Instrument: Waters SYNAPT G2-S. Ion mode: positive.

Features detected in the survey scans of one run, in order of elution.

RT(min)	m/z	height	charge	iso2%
4.71	301.1401	3.0e2	-	-
4.71	125.9720	2.6e2	-	-
4.71	295.1924	2.6e2	-	-
4.71	221.0760	2.5e2	-	-
4.71	210.1115	1.4e2	-	-
4.71	248.8611	1.3e2	-	-
4.77	223.9058	3.9e2	-	-
4.77	215.8893	2.3e2	-	-
4.77	181.0719	2.1e2	-	-
4.77	142.9885	2.0e2	-	-
4.77	100.0123	1.5e2	-	-
4.83	127.9801	3.4e2	-	-
4.83	195.1205	3.1e2	-	-
4.83	280.9830	2.6e2	-	-
4.83	152.9790	2.2e2	-	-
4.91	177.1272	3.9e2	-	-
4.91	267.8980	2.8e2	-	-
4.91	112.9793	2.4e2	-	-
4.91	280.8722	2.0e2	-	-
4.91	215.0890	1.8e2	-	-
4.96	116.0527	3.6e2	-	-
4.96	142.9909	2.4e2	-	-
4.96	221.1154	2.4e2	-	-
4.96	165.9923	2.3e2	-	-
4.96	357.8399	2.0e2	-	-
4.96	107.9597	1.8e2	-	-
5.04	192.9302	3.5e2	-	-
5.04	197.9165	3.0e2	-	-
5.04	120.0238	2.1e2	-	-
5.04	360.9756	2.0e2	-	-
5.04	192.9389	2.0e2	-	-
5.04	302.0779	1.8e2	-	-
5.10	279.8620	3.2e2	-	-
5.10	209.9393	3.0e2	-	-
5.10	226.1577	2.5e2	-	-
5.10	156.9621	2.5e2	-	-
5.10	193.9168	2.0e2	-	-
5.18	133.0641	3.5e2	-	-
5.18	429.2393	2.9e2	-	-
5.24	171.0998	3.2e2	-	-
5.24	182.0579	3.1e2	-	-
5.24	126.9607	2.0e2	-	-
5.24	219.0524	2.0e2	-	-
5.24	141.9345	1.8e2	-	-
5.29	130.0083	3.7e2	-	-
5.29	172.9767	3.5e2	-	-
5.29	118.0658	1.9e2	-	-
5.37	125.9727	2.3e2	-	-
5.37	133.9296	2.2e2	-	-
5.37	159.9566	2.2e2	-	-
5.37	133.9746	1.4e2	-	-
5.43	290.8587	3.7e2	-	-
5.43	122.9648	2.7e2	-	-
5.51	213.1104	3.8e2	-	-
5.51	142.9863	3.2e2	-	-
5.51	119.0888	2.4e2	-	-
5.57	653.8266	3.6e2	-	-
5.57	181.9866	3.4e2	-	-
5.57	261.1304	2.3e2	-	-
5.57	166.0836	2.3e2	-	-
5.70	226.9506	3.6e2	-	-
7.97	311.2552	3.7e2	-	-
8.05	458.9004	3.1e2	-	-
8.05	273.8705	2.9e2	-	-
8.31	293.8649	3.1e2	-	-
8.39	154.9900	2.8e2	-	-
8.39	139.9640	2.6e2	-	-
8.45	213.1090	4.0e2	-	-
8.45	138.9712	3.6e2	-	-
8.45	647.6693	3.0e2	-	-
8.45	264.2404	2.7e2	-	-
8.59	258.9104	3.6e2	-	-
8.59	833.3589	3.4e2	-	-
8.59	201.1630	2.7e2	-	-
8.65	175.1484	3.5e2	-	-
8.73	191.1789	3.6e2	-	-
8.79	419.7346	3.1e2	-	-
8.87	101.0106	3.9e2	-	-
8.87	109.1009	3.7e2	-	-
8.87	337.7941	3.2e2	-	-
8.87	105.0695	3.1e2	-	-
8.87	159.1166	2.8e2	-	-
8.93	123.9655	3.6e2	-	-
8.93	133.9298	3.2e2	-	-
9.07	797.4110	3.8e2	-	-
9.07	721.1587	3.7e2	-	-
9.07	247.8763	3.6e2	-	-
9.07	335.2562	3.3e2	-	-
9.12	449.1970	2.8e2	-	-
9.26	173.1316	2.4e2	-	-
9.55	131.9302	3.7e2	-	-
9.55	461.2623	3.6e2	-	-
9.61	175.0977	3.9e2	-	-
9.61	237.1710	3.9e2	-	-
9.61	260.8898	3.4e2	-	-
9.61	202.8582	3.2e2	-	-
9.69	758.2195	3.4e2	-	-
9.75	136.0609	3.8e2	-	-
9.75	113.0710	3.7e2	-	-
9.83	449.1979	3.6e2	-	-
